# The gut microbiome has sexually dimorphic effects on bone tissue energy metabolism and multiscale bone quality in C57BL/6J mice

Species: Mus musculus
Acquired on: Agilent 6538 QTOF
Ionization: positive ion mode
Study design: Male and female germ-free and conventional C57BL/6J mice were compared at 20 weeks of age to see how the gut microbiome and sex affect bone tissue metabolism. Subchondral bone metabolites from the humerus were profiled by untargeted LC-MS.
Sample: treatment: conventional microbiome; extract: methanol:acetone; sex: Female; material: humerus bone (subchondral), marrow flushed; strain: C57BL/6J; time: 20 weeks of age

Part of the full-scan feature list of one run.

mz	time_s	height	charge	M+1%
110.067	1004	1.1e3	-	-
220.880	1005	1.3e3	-	-
149.042	1005	1.2e3	-	-
289.119	1005	1.2e3	-	-
149.914	1005	9.6e2	-	-
381.291	1007	1.7e3	-	-
114.914	1008	1.1e3	-	-
121.968	1008	1.1e3	-	-
226.901	1009	2.0e3	-	-
102.127	1009	1.2e3	-	-
158.959	1009	1.2e3	-	-
289.155	1009	1.1e3	-	-
158.946	1009	9.7e2	-	-
102.937	1011	1.3e3	-	-
215.124	1011	1.3e3	-	-
215.083	1011	1.3e3	-	-
270.912	1011	1.2e3	-	-
105.001	1011	7.7e2	-	-
276.886	1012	1.6e3	-	-
245.127	1012	1.4e3	-	-
231.249	1012	8.6e2	-	-
285.276	1014	2.6e3	-	-
178.024	1014	1.5e3	-	-
118.991	1014	1.2e3	-	-
134.940	1015	1.6e3	-	-
243.936	1015	1.6e3	-	-
100.074	1016	1.5e3	-	-
138.101	1018	4.2e3	-	-
137.106	1018	2.2e3	-	-
301.134	1018	1.8e3	-	-
134.988	1018	1.0e3	-	-
141.957	1019	2.7e3	-	-
246.906	1019	1.1e3	-	-
114.955	1020	2.0e3	-	-
126.961	1020	1.7e3	-	-
215.119	1020	1.3e3	-	-
296.888	1020	1.2e3	-	-
126.062	1020	1.2e3	-	-
214.910	1022	2.8e3	-	-
160.176	1022	2.0e3	-	-
